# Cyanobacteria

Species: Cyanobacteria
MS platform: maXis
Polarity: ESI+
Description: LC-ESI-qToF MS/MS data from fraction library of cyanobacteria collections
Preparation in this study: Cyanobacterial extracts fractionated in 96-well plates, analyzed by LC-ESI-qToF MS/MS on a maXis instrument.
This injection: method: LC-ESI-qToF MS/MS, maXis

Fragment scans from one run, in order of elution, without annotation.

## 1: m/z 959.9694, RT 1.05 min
959.967 ... 100; 958.360 ... 7; 829.698 ... 7; 233.108 ... 7; 838.124 ... 7; 301.193 ... 6

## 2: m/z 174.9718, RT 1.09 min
116.005 ... 100; 146.007 ... 41; 107.000 ... 31; 97.994 ... 27; 138.951 ... 21; 137.002 ... 19; 156.961 ... 17; 174.972 ... 15; 117.002 ... 11; 147.007 ... 11; 107.996 ... 10; 157.961 ... 9; 106.961 ... 7; 163.031 ... 6; 158.967 ... 6; 146.987 ... 6; 125.011 ... 6; 98.992 ... 6; 137.036 ... 6; 90.989 ... 5; 138.001 ... 5; 155.003 ... 5; 107.082 ... 5; 118.955 ... 5; 62.935 ... 5; 99.984 ... 5; 130.086 ... 5; 89.061 ... 5; 135.934 ... 4; 154.033 ... 4; 124.010 ... 4; 129.007 ... 4; 135.974 ... 4

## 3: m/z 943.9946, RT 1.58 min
943.987 ... 100; 639.711 ... 7; 595.751 ... 7; 367.365 ... 6; 743.678 ... 6; 873.153 ... 6; 929.936 ... 6; 649.225 ... 6; 769.876 ... 6; 374.418 ... 5; 709.018 ... 5; 766.274 ... 5; 805.857 ... 5; 442.926 ... 5; 833.308 ... 5; 821.617 ... 5

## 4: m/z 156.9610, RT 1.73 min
116.005 ... 100; 106.997 ... 52; 146.007 ... 29; 97.995 ... 28; 133.978 ... 23; 125.009 ... 22; 116.974 ... 18; 138.000 ... 16; 154.088 ... 13; 107.999 ... 13; 115.967 ... 12; 133.028 ... 11; 142.982 ... 11; 117.004 ... 10; 134.036 ... 10; 129.012 ... 10; 97.956 ... 10; 102.952 ... 10; 106.961 ... 10; 109.994 ... 9; 124.973 ... 9; 125.969 ... 9; 152.956 ... 9; 135.941 ... 9; 137.002 ... 9; 138.028 ... 8; 117.982 ... 8; 144.981 ... 8; 119.020 ... 8; 139.073 ... 8; 136.969 ... 7; 147.009 ... 7; 146.033 ... 7; 155.115 ... 7

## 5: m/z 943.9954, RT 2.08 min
943.992 ... 100; 883.688 ... 4; 367.934 ... 4; 674.229 ... 4; 924.263 ... 4; 832.079 ... 4; 687.049 ... 3; 745.161 ... 3; 804.665 ... 3; 872.030 ... 3; 222.101 ... 3; 739.694 ... 3; 605.287 ... 3; 730.989 ... 3; 812.282 ... 3; 750.157 ... 3; 850.907 ... 3; 882.860 ... 3

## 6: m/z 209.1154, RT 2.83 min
209.115 ... 100; 191.101 ... 12; 151.074 ... 5; 149.100 ... 5; 197.065 ... 5; 187.041 ... 4; 87.021 ... 3; 132.009 ... 3; 143.025 ... 3; 135.081 ... 3; 165.073 ... 3; 174.053 ... 3; 166.059 ... 3; 148.084 ... 3; 185.057 ... 3; 121.098 ... 3; 156.035 ... 3; 153.054 ... 3; 158.968 ... 3; 168.042 ... 3; 182.092 ... 3; 175.079 ... 3; 189.093 ... 3; 171.046 ... 2; 147.077 ... 2; 166.037 ... 2; 179.060 ... 2; 127.976 ... 2; 150.031 ... 2; 152.066 ... 2; 190.092 ... 2; 133.044 ... 2; 133.105 ... 2; 178.093 ... 2; 179.029 ... 2; 162.052 ... 2

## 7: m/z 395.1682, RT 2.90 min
395.166 ... 100; 209.113 ... 35; 393.155 ... 35; 277.103 ... 20; 347.109 ... 17; 263.092 ... 14; 379.173 ... 13; 219.101 ... 13; 303.115 ... 12; 225.075 ... 11; 149.059 ... 11; 377.157 ... 10; 209.081 ... 10; 351.144 ... 9; 245.078 ... 9; 275.121 ... 8; 222.086 ... 8; 378.160 ... 8; 375.136 ... 8; 147.040 ... 8; 291.125 ... 8; 333.166 ... 8; 179.062 ... 8; 348.112 ... 8; 153.052 ... 8; 319.149 ... 8; 300.277 ... 7; 361.159 ... 7; 276.085 ... 7; 249.114 ... 7; 161.061 ... 7; 165.051 ... 7; 219.061 ... 7; 376.143 ... 7; 195.099 ... 7; 147.082 ... 7

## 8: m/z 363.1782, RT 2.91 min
363.177 ... 100; 361.162 ... 74; 347.184 ... 17; 219.100 ... 16; 327.151 ... 14; 105.067 ... 14; 251.169 ... 14; 177.049 ... 14; 309.209 ... 13; 135.088 ... 12; 291.198 ... 12; 201.092 ... 11; 145.059 ... 11; 310.216 ... 11; 315.129 ... 11; 213.132 ... 11; 189.088 ... 11; 275.064 ... 11; 121.062 ... 10; 97.073 ... 10; 299.065 ... 10; 217.134 ... 9; 221.080 ... 9; 305.136 ... 9; 109.031 ... 9; 109.067 ... 9; 125.059 ... 9; 195.874 ... 9; 123.044 ... 9; 205.085 ... 9; 209.009 ... 9; 233.148 ... 9; 235.030 ... 9; 137.093 ... 8; 183.116 ... 8; 237.011 ... 8

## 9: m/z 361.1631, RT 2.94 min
361.162 ... 100; 359.146 ... 61; 291.195 ... 18; 309.204 ... 14; 343.150 ... 13; 109.065 ... 13; 149.059 ... 12; 317.139 ... 12; 147.080 ... 12; 263.119 ... 12; 211.107 ... 11; 281.133 ... 11; 155.110 ... 11; 177.088 ... 11; 285.167 ... 11; 303.109 ... 10; 267.150 ... 10; 153.087 ... 9; 149.095 ... 9; 158.078 ... 9; 163.010 ... 9; 173.111 ... 9; 187.151 ... 9; 305.115 ... 9; 206.997 ... 8; 341.133 ... 8; 310.221 ... 8; 345.110 ... 8; 123.044 ... 8; 133.103 ... 8; 161.093 ... 8; 179.069 ... 8; 129.050 ... 7; 186.102 ... 7; 249.107 ... 7; 355.057 ... 7

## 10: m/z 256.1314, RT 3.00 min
256.130 ... 100; 254.176 ... 12; 235.095 ... 9; 180.097 ... 9; 177.085 ... 9; 209.058 ... 8; 197.040 ... 8; 133.980 ... 7; 142.075 ... 7; 213.112 ... 7; 109.069 ... 7; 141.075 ... 7; 197.070 ... 7; 133.099 ... 6; 168.073 ... 6; 149.030 ... 6; 189.073 ... 6; 177.059 ... 6; 183.100 ... 6; 253.146 ... 6; 157.067 ... 6; 181.062 ... 6; 226.046 ... 6; 151.906 ... 6; 197.112 ... 6; 203.104 ... 6; 236.999 ... 6; 238.158 ... 6; 249.039 ... 6; 176.149 ... 5; 236.084 ... 5; 131.084 ... 5; 153.005 ... 5; 198.094 ... 5; 205.071 ... 5; 163.110 ... 5

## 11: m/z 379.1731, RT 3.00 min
379.172 ... 100; 377.154 ... 62; 263.126 ... 43; 363.182 ... 42; 109.063 ... 39; 335.147 ... 35; 331.109 ... 31; 327.155 ... 30; 183.116 ... 23; 361.201 ... 22; 317.141 ... 22; 193.090 ... 21; 167.074 ... 21; 187.075 ... 21; 345.168 ... 21; 231.104 ... 20; 257.151 ... 19; 241.150 ... 19; 333.138 ... 19; 377.198 ... 19; 173.109 ... 18; 205.079 ... 18; 346.175 ... 18; 291.159 ... 18; 175.076 ... 18; 220.104 ... 18; 245.119 ... 16; 294.085 ... 16; 347.190 ... 16; 133.099 ... 16; 143.059 ... 16; 145.063 ... 16; 147.080 ... 15; 165.132 ... 15; 283.116 ... 15; 348.182 ... 15

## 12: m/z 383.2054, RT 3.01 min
383.203 ... 100; 381.187 ... 49; 337.161 ... 19; 223.093 ... 11; 365.195 ... 11; 263.125 ... 10; 363.178 ... 7; 307.151 ... 6; 335.146 ... 6; 366.200 ... 4; 264.125 ... 4; 191.105 ... 3; 167.067 ... 3; 293.140 ... 3; 345.166 ... 3; 149.061 ... 3; 215.108 ... 3; 317.132 ... 3; 381.272 ... 3; 193.089 ... 3; 205.079 ... 3; 225.109 ... 3; 233.115 ... 3; 364.182 ... 3; 227.120 ... 3; 247.083 ... 2; 245.113 ... 2; 297.151 ... 2; 211.093 ... 2; 266.108 ... 2; 349.190 ... 2; 221.075 ... 2; 319.152 ... 2; 224.094 ... 2; 303.161 ... 2; 369.172 ... 2

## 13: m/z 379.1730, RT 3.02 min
379.170 ... 100; 377.154 ... 33; 363.173 ... 32; 335.146 ... 25; 263.127 ... 23; 149.096 ... 22; 307.155 ... 21; 277.105 ... 20; 343.156 ... 20; 345.164 ... 20; 317.163 ... 18; 347.184 ... 17; 223.092 ... 16; 336.155 ... 16; 215.104 ... 15; 311.121 ... 15; 337.162 ... 14; 209.113 ... 13; 135.084 ... 13; 277.068 ... 13; 317.134 ... 13; 217.083 ... 13; 321.167 ... 13; 331.112 ... 12; 168.050 ... 12; 343.098 ... 12; 220.981 ... 12; 319.072 ... 12; 259.084 ... 12; 265.241 ... 12; 103.057 ... 11; 156.075 ... 11; 167.063 ... 11; 120.143 ... 11; 105.078 ... 11; 185.101 ... 11

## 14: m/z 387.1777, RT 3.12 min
387.179 ... 100; 243.098 ... 17; 327.094 ... 17; 143.087 ... 14; 249.156 ... 13; 385.161 ... 13; 385.227 ... 12; 190.106 ... 11; 146.105 ... 11; 194.123 ... 10; 166.103 ... 10; 171.085 ... 10; 207.140 ... 10; 218.097 ... 10; 351.146 ... 9; 353.171 ... 9; 367.228 ... 9; 151.071 ... 9; 222.080 ... 9; 259.138 ... 9; 202.098 ... 9; 185.134 ... 9; 289.174 ... 8; 314.006 ... 8; 320.153 ... 8; 201.111 ... 8; 270.089 ... 8; 146.040 ... 8; 225.167 ... 8; 139.073 ... 8; 163.077 ... 8; 193.068 ... 8; 205.083 ... 8; 208.983 ... 8; 308.980 ... 8; 191.071 ... 8

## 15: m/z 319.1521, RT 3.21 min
319.153 ... 100; 289.178 ... 33; 307.191 ... 19; 162.973 ... 18; 317.136 ... 18; 245.112 ... 15; 291.194 ... 14; 240.987 ... 13; 171.115 ... 11; 287.164 ... 11; 317.213 ... 11; 305.175 ... 11; 244.093 ... 10; 290.183 ... 10; 303.156 ... 9; 315.210 ... 9; 135.118 ... 9; 273.105 ... 9; 153.091 ... 8; 243.138 ... 8; 308.184 ... 8; 271.167 ... 8; 249.140 ... 8; 123.079 ... 7; 135.080 ... 7; 316.207 ... 7; 232.104 ... 7; 269.153 ... 7; 304.169 ... 7; 317.173 ... 7; 137.094 ... 7; 109.063 ... 7; 261.184 ... 7; 159.080 ... 7; 121.063 ... 7; 180.977 ... 7

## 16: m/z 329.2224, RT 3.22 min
329.221 ... 100; 327.157 ... 38; 105.069 ... 19; 327.217 ... 13; 301.192 ... 11; 313.167 ... 11; 227.154 ... 10; 290.109 ... 9; 265.056 ... 9; 138.100 ... 9; 271.135 ... 8; 117.074 ... 8; 146.071 ... 8; 186.115 ... 8; 213.132 ... 8; 217.114 ... 8; 152.124 ... 8; 256.096 ... 8; 107.091 ... 8; 158.983 ... 8; 246.121 ... 8; 147.124 ... 7; 231.161 ... 7; 165.019 ... 7; 236.987 ... 7; 265.082 ... 7; 163.076 ... 7; 167.095 ... 7; 185.109 ... 7; 223.121 ... 7; 249.174 ... 7; 259.140 ... 7; 197.051 ... 7; 257.123 ... 7; 291.194 ... 7; 131.080 ... 7

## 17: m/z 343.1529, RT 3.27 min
343.150 ... 100; 201.125 ... 44; 299.121 ... 42; 249.186 ... 41; 217.105 ... 39; 263.125 ... 38; 271.091 ... 35; 143.096 ... 33; 291.190 ... 31; 225.147 ... 30; 177.090 ... 28; 251.057 ... 28; 281.114 ... 28; 154.082 ... 27; 175.112 ... 27; 180.056 ... 27; 180.139 ... 26; 155.107 ... 26; 272.164 ... 26; 249.086 ... 25; 257.154 ... 25; 328.169 ... 25; 91.057 ... 24; 252.158 ... 24; 141.073 ... 24; 161.091 ... 24; 193.139 ... 24; 250.152 ... 24; 325.078 ... 24; 341.150 ... 24; 164.100 ... 23; 187.113 ... 23; 213.173 ... 23; 231.067 ... 23; 292.200 ... 23; 137.099 ... 23

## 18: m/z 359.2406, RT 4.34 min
359.240 ... 100; 357.202 ... 19; 315.193 ... 4; 185.090 ... 3; 328.282 ... 3; 177.051 ... 3; 259.208 ... 2; 269.227 ... 2; 263.140 ... 2; 107.085 ... 2; 126.054 ... 2; 305.265 ... 2; 267.089 ... 2; 339.196 ... 2; 279.188 ... 2; 255.138 ... 2; 271.127 ... 2; 311.286 ... 2; 143.089 ... 2; 221.189 ... 2; 109.073 ... 2; 321.190 ... 2; 299.165 ... 2; 302.223 ... 2; 347.266 ... 2; 155.087 ... 2; 161.133 ... 2; 337.130 ... 2; 103.078 ... 2; 133.099 ... 2; 227.187 ... 2; 237.167 ... 2; 265.072 ... 2; 278.123 ... 2; 129.105 ... 2; 145.099 ... 2

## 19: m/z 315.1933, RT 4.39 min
315.192 ... 100; 313.178 ... 72; 297.179 ... 20; 295.165 ... 19; 203.137 ... 13; 145.101 ... 13; 249.149 ... 12; 299.165 ... 11; 273.192 ... 11; 299.209 ... 11; 145.065 ... 10; 296.163 ... 9; 235.051 ... 9; 201.064 ... 8; 219.139 ... 8; 163.107 ... 8; 233.151 ... 8; 108.088 ... 8; 290.075 ... 8; 109.110 ... 8; 183.120 ... 8; 252.959 ... 8; 287.693 ... 8; 298.185 ... 8; 233.129 ... 8; 245.113 ... 8; 295.093 ... 8; 169.106 ... 7; 203.030 ... 7; 241.166 ... 7; 263.141 ... 7; 289.926 ... 7; 270.220 ... 7; 155.080 ... 7; 216.127 ... 7; 239.084 ... 7

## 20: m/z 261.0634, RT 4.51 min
261.063 ... 100; 181.122 ... 20; 163.110 ... 13; 219.066 ... 12; 119.086 ... 10; 121.101 ... 10; 242.119 ... 10; 145.104 ... 10; 135.116 ... 10; 182.126 ... 10; 193.115 ... 9; 153.027 ... 7; 163.830 ... 7; 220.129 ... 7; 180.992 ... 6; 203.035 ... 6; 214.051 ... 6; 259.033 ... 6; 215.191 ... 6; 231.180 ... 6; 121.063 ... 6; 147.082 ... 6; 147.115 ... 6; 164.118 ... 6; 175.147 ... 6; 179.085 ... 6; 219.110 ... 6; 183.119 ... 6; 205.120 ... 6; 237.088 ... 5; 241.073 ... 5; 120.080 ... 5; 166.175 ... 5; 177.976 ... 5; 220.056 ... 5; 259.269 ... 5

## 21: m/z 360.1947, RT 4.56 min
360.195 ... 100; 357.203 ... 11; 147.079 ... 9; 358.203 ... 9; 242.039 ... 9; 245.126 ... 6; 243.042 ... 6; 274.210 ... 6; 339.070 ... 6; 254.122 ... 6; 358.171 ... 6; 98.975 ... 6; 139.115 ... 6; 171.083 ... 6; 234.085 ... 6; 281.133 ... 6; 275.236 ... 6; 295.210 ... 6; 249.162 ... 6; 340.189 ... 6; 161.131 ... 5; 129.118 ... 5; 159.081 ... 5; 235.091 ... 5; 345.199 ... 5; 309.165 ... 5; 117.070 ... 5; 190.029 ... 5; 233.120 ... 5; 261.155 ... 5; 171.122 ... 5; 201.988 ... 5; 244.192 ... 5; 280.095 ... 5; 305.098 ... 5; 163.153 ... 5

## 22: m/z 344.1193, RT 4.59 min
219.069 ... 100; 273.056 ... 77; 275.057 ... 62; 237.078 ... 50; 163.113 ... 48; 291.064 ... 44; 181.122 ... 44; 255.045 ... 39; 121.098 ... 29; 177.056 ... 26; 309.032 ... 23; 227.088 ... 22; 255.086 ... 17; 257.043 ... 15; 319.113 ... 14; 220.076 ... 13; 274.064 ... 13; 261.062 ... 13; 320.095 ... 12; 263.062 ... 11; 256.096 ... 11; 321.089 ... 11; 316.087 ... 11; 107.095 ... 11; 149.061 ... 11; 176.057 ... 11; 319.051 ... 11; 205.125 ... 10; 236.071 ... 10; 241.070 ... 10; 245.032 ... 10; 278.116 ... 10; 301.148 ... 10; 218.068 ... 10; 219.011 ... 10; 122.104 ... 10

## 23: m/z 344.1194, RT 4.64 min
181.123 ... 100; 273.056 ... 83; 291.066 ... 47; 121.101 ... 45; 237.080 ... 45; 255.046 ... 45; 219.068 ... 38; 257.041 ... 35; 163.112 ... 25; 261.063 ... 25; 293.062 ... 20; 275.050 ... 19; 259.095 ... 16; 299.100 ... 16; 255.089 ... 15; 279.071 ... 14; 263.062 ... 14; 182.123 ... 13; 195.066 ... 13; 333.064 ... 13; 309.032 ... 13; 287.065 ... 12; 320.105 ... 12; 342.159 ... 12; 227.088 ... 12; 256.049 ... 11; 342.211 ... 11; 237.026 ... 10; 298.065 ... 10; 139.072 ... 10; 305.069 ... 10; 191.049 ... 10; 91.052 ... 9; 93.070 ... 8; 236.070 ... 8; 274.062 ... 8

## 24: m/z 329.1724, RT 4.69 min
243.099 ... 100; 329.172 ... 79; 244.143 ... 69; 202.096 ... 59; 203.105 ... 46; 283.131 ... 33; 161.058 ... 22; 201.088 ... 18; 311.163 ... 17; 231.100 ... 15; 164.082 ... 15; 204.102 ... 15; 287.137 ... 14; 173.096 ... 14; 312.165 ... 14; 244.102 ... 13; 133.063 ... 13; 228.111 ... 13; 121.024 ... 12; 261.068 ... 12; 242.131 ... 11; 159.114 ... 11; 229.127 ... 11; 327.235 ... 11; 245.148 ... 11; 288.200 ... 10; 263.058 ... 10; 284.144 ... 10; 203.068 ... 8; 219.094 ... 8; 234.097 ... 8; 313.175 ... 8; 132.907 ... 7; 177.099 ... 7; 200.150 ... 7; 202.945 ... 7

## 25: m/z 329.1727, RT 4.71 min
202.096 ... 100; 243.099 ... 85; 244.143 ... 64; 203.103 ... 58; 329.172 ... 57; 161.055 ... 22; 271.165 ... 16; 245.146 ... 16; 283.132 ... 16; 244.101 ... 15; 133.061 ... 15; 261.060 ... 15; 173.089 ... 14; 228.111 ... 13; 311.161 ... 12; 201.085 ... 11; 313.145 ... 11; 203.064 ... 10; 327.199 ... 10; 162.062 ... 9; 313.170 ... 9; 164.083 ... 9; 231.100 ... 8; 225.162 ... 8; 285.140 ... 7; 153.062 ... 7; 205.080 ... 7; 219.097 ... 7; 188.037 ... 7; 244.176 ... 7; 164.116 ... 7; 200.173 ... 7; 150.070 ... 7; 163.112 ... 7; 327.162 ... 7; 151.039 ... 6

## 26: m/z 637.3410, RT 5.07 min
331.187 ... 100; 332.189 ... 40; 313.176 ... 29; 329.169 ... 18; 204.108 ... 17; 347.146 ... 14; 221.109 ... 13; 333.221 ... 12; 205.086 ... 11; 346.141 ... 11; 333.169 ... 11; 163.032 ... 10; 245.114 ... 10; 332.113 ... 9; 446.233 ... 8; 232.104 ... 8; 349.197 ... 8; 366.184 ... 8; 222.090 ... 8; 584.294 ... 7; 233.111 ... 7; 381.173 ... 7; 163.075 ... 7; 191.021 ... 7; 281.115 ... 7; 285.151 ... 7; 167.064 ... 7; 173.094 ... 7; 201.067 ... 7; 215.081 ... 7; 228.958 ... 7; 388.183 ... 7; 205.113 ... 6; 244.148 ... 6; 245.048 ... 6; 287.059 ... 6

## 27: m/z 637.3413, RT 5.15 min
331.187 ... 100; 245.114 ... 43; 313.176 ... 26; 329.171 ... 25; 205.082 ... 19; 332.190 ... 16; 314.180 ... 11; 345.136 ... 10; 173.091 ... 10; 347.147 ... 9; 333.177 ... 8; 230.128 ... 7; 213.126 ... 7; 330.177 ... 7; 209.046 ... 7; 204.113 ... 7; 365.161 ... 7; 350.247 ... 6; 163.042 ... 6; 177.090 ... 6; 285.149 ... 5; 635.314 ... 5; 221.057 ... 4; 246.115 ... 4; 203.082 ... 4; 165.083 ... 4; 227.067 ... 4; 248.120 ... 4; 351.160 ... 4; 233.117 ... 4

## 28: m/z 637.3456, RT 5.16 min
331.187 ... 100; 205.082 ... 25; 329.169 ... 21; 313.173 ... 18; 245.113 ... 17; 332.192 ... 14; 330.178 ... 9; 285.146 ... 8; 233.110 ... 7; 173.096 ... 7; 267.096 ... 7; 347.146 ... 6; 314.179 ... 6; 190.095 ... 6; 620.332 ... 6; 213.121 ... 5; 247.112 ... 5; 227.097 ... 5; 440.813 ... 5; 255.081 ... 5; 330.146 ... 5; 635.329 ... 5; 365.164 ... 5; 415.217 ... 5; 419.205 ... 5; 311.172 ... 4; 229.081 ... 4; 215.066 ... 4; 227.070 ... 4

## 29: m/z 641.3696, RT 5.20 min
331.187 ... 100; 205.085 ... 47; 332.192 ... 25; 333.148 ... 13; 195.031 ... 12; 313.180 ... 11; 315.162 ... 10; 210.055 ... 9; 206.086 ... 9; 348.153 ... 8; 329.168 ... 8; 329.137 ... 8; 193.098 ... 8; 285.144 ... 7; 327.062 ... 7; 204.112 ... 7; 205.168 ... 6; 335.240 ... 6; 466.178 ... 6; 185.112 ... 6; 353.188 ... 6; 401.778 ... 6; 444.780 ... 6; 288.109 ... 6; 622.328 ... 6; 639.351 ... 6; 641.369 ... 6; 245.121 ... 6; 346.969 ... 6; 333.177 ... 6; 194.090 ... 5; 287.194 ... 5; 288.075 ... 5; 295.161 ... 5; 121.105 ... 5; 192.038 ... 5

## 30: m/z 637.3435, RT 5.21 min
331.188 ... 100; 205.083 ... 73; 329.171 ... 30; 332.188 ... 22; 333.174 ... 18; 245.116 ... 16; 347.152 ... 12; 204.109 ... 11; 163.037 ... 10; 314.173 ... 9; 313.176 ... 9; 209.047 ... 8; 165.051 ... 8; 301.169 ... 7; 230.125 ... 7; 244.108 ... 7; 425.127 ... 7; 227.055 ... 7; 203.065 ... 6; 243.095 ... 6; 147.050 ... 6; 151.005 ... 5; 259.131 ... 5; 285.141 ... 5; 179.987 ... 5; 272.200 ... 5; 468.247 ... 5; 345.214 ... 5; 391.264 ... 5; 159.061 ... 5; 315.160 ... 5; 327.123 ... 5; 429.286 ... 5; 95.908 ... 5; 179.068 ... 5; 193.015 ... 5

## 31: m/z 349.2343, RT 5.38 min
349.234 ... 100; 347.219 ... 11; 347.154 ... 8; 101.009 ... 7; 261.791 ... 7; 325.164 ... 7; 163.120 ... 7; 207.094 ... 7; 347.066 ... 7; 272.999 ... 6; 308.221 ... 6; 88.883 ... 6; 154.882 ... 6; 313.136 ... 6; 121.068 ... 6; 161.055 ... 6; 302.106 ... 6; 291.127 ... 6; 339.151 ... 6; 251.123 ... 6; 286.321 ... 6; 181.089 ... 5; 212.169 ... 5; 148.084 ... 5; 217.096 ... 5; 265.108 ... 5; 291.164 ... 5; 149.009 ... 5; 176.929 ... 5; 331.066 ... 5; 113.972 ... 5; 193.079 ... 5; 306.212 ... 5; 330.124 ... 5; 308.165 ... 5; 135.117 ... 5

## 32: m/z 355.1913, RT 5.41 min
355.190 ... 100; 325.182 ... 17; 268.141 ... 10; 269.142 ... 9; 353.170 ... 8; 262.186 ... 7; 227.085 ... 7; 245.110 ... 7; 270.153 ... 7; 297.142 ... 7; 195.125 ... 6; 232.905 ... 6; 131.041 ... 6; 163.016 ... 6; 199.149 ... 6; 305.119 ... 6; 134.100 ... 6; 133.099 ... 5; 150.060 ... 5; 227.115 ... 5; 255.135 ... 5; 271.137 ... 5; 285.137 ... 5; 227.058 ... 5; 261.237 ... 5; 322.328 ... 5; 270.914 ... 5; 276.158 ... 5; 249.096 ... 5; 335.076 ... 5; 279.191 ... 5

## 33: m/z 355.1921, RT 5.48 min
355.192 ... 100; 325.180 ... 14; 326.182 ... 3; 268.141 ... 2; 261.183 ... 2; 149.058 ... 2; 217.083 ... 2; 159.041 ... 1; 267.136 ... 1; 277.175 ... 1; 293.206 ... 1; 341.169 ... 1; 201.117 ... 1; 153.091 ... 1; 228.106 ... 1; 303.179 ... 1; 353.271 ... 1; 303.130 ... 1; 297.110 ... 1; 327.176 ... 1; 221.106 ... 1; 219.172 ... 1; 229.087 ... 1; 213.083 ... 1; 220.171 ... 1; 229.116 ... 1; 268.186 ... 1; 232.149 ... 1; 249.102 ... 1; 328.178 ... 1; 131.084 ... 1; 273.120 ... 1; 285.147 ... 1; 353.118 ... 1; 332.215 ... 1; 202.095 ... 1

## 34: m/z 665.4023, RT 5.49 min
355.184 ... 100; 356.188 ... 28; 227.099 ... 22; 337.181 ... 15; 228.106 ... 13; 357.182 ... 11; 285.143 ... 11; 268.141 ... 11; 267.133 ... 10; 145.022 ... 10; 255.097 ... 9; 371.150 ... 9; 398.269 ... 8; 131.009 ... 8; 187.070 ... 8; 257.113 ... 8; 233.117 ... 8; 273.196 ... 7; 300.151 ... 7; 331.157 ... 7; 334.201 ... 7; 226.082 ... 7; 338.178 ... 7; 171.116 ... 7; 366.161 ... 7; 349.238 ... 7; 217.083 ... 6; 297.142 ... 6; 309.141 ... 6; 135.079 ... 6; 229.076 ... 6; 376.207 ... 6; 619.258 ... 6; 620.378 ... 6; 159.036 ... 6; 651.377 ... 6

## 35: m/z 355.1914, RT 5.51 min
355.192 ... 100; 325.180 ... 17; 268.142 ... 10; 326.180 ... 5; 339.158 ... 4; 285.144 ... 4; 327.168 ... 3; 149.058 ... 3; 261.182 ... 3; 270.152 ... 3; 269.135 ... 3; 337.177 ... 3; 236.105 ... 3; 229.088 ... 3; 230.081 ... 3; 235.091 ... 2; 333.308 ... 2; 262.185 ... 2; 159.037 ... 2; 159.111 ... 2; 103.989 ... 2; 189.095 ... 2; 185.088 ... 2; 303.103 ... 2; 338.180 ... 2; 255.119 ... 2; 292.117 ... 2; 313.175 ... 2; 335.685 ... 2; 93.072 ... 2; 105.065 ... 2; 206.050 ... 2; 255.091 ... 2; 315.182 ... 2; 107.087 ... 2; 196.058 ... 2

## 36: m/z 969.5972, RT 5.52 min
349.168 ... 100; 331.158 ... 73; 367.178 ... 40; 659.383 ... 39; 291.126 ... 37; 332.160 ... 33; 279.128 ... 27; 297.136 ... 26; 261.114 ... 25; 309.136 ... 25; 350.172 ... 22; 269.110 ... 19; 355.183 ... 18; 513.290 ... 18; 229.076 ... 17; 368.183 ... 16; 641.380 ... 15; 211.069 ... 14; 572.333 ... 13; 365.157 ... 13; 334.173 ... 13; 347.150 ... 13; 280.134 ... 12; 571.329 ... 12; 251.099 ... 11; 316.163 ... 10; 483.274 ... 10; 660.388 ... 10; 417.229 ... 9; 315.164 ... 9; 553.321 ... 9; 623.368 ... 9; 299.137 ... 8; 313.139 ... 8; 503.264 ... 8; 271.125 ... 8

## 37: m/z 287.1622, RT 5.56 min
287.163 ... 100; 233.088 ... 55; 155.105 ... 47; 101.061 ... 36; 177.096 ... 35; 225.173 ... 33; 247.097 ... 33; 249.118 ... 33; 137.062 ... 30; 251.148 ... 30; 257.129 ... 30; 137.104 ... 30; 211.065 ... 28; 253.206 ... 28; 155.085 ... 27; 137.027 ... 26; 169.105 ... 26; 107.056 ... 25; 143.085 ... 25; 184.093 ... 25; 147.112 ... 24; 246.977 ... 24; 285.147 ... 24; 285.177 ... 24; 204.018 ... 23; 173.124 ... 22; 249.046 ... 22; 285.291 ... 21

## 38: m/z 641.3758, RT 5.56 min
333.204 ... 100; 207.099 ... 18; 334.207 ... 17; 315.193 ... 17; 287.161 ... 14; 247.131 ... 6; 206.128 ... 6

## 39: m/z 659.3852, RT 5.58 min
349.168 ... 100; 331.156 ... 90; 367.175 ... 42; 229.075 ... 26; 309.136 ... 25; 211.064 ... 23; 223.063 ... 22; 350.170 ... 20; 332.162 ... 16; 181.052 ... 15; 279.101 ... 15; 291.127 ... 15; 347.154 ... 15; 351.165 ... 15; 365.160 ... 14; 366.159 ... 14; 230.076 ... 14; 347.129 ... 14; 349.235 ... 14; 275.127 ... 13; 307.156 ... 13; 368.180 ... 13; 189.988 ... 13; 218.085 ... 13; 241.075 ... 13; 209.046 ... 13; 241.116 ... 12; 261.116 ... 12; 287.118 ... 12; 347.102 ... 12; 435.219 ... 12; 505.852 ... 11; 265.114 ... 11; 295.063 ... 11; 515.241 ... 11; 641.383 ... 10

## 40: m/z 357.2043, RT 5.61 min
270.158 ... 100; 355.187 ... 63; 357.202 ... 62; 311.161 ... 46; 229.119 ... 41; 229.080 ... 35; 337.175 ... 30; 271.160 ... 25; 339.198 ... 16; 309.142 ... 15; 149.054 ... 15; 230.126 ... 14; 143.085 ... 14; 256.223 ... 13; 169.104 ... 12; 243.965 ... 12; 297.143 ... 12; 190.103 ... 12; 150.057 ... 11; 121.028 ... 11; 131.084 ... 10; 233.111 ... 10; 312.161 ... 10; 337.214 ... 10; 153.052 ... 10; 193.079 ... 10; 227.102 ... 10; 328.175 ... 10; 232.064 ... 10; 341.212 ... 10; 280.858 ... 10; 149.130 ... 9; 151.076 ... 9; 177.091 ... 9; 191.092 ... 9; 255.062 ... 9
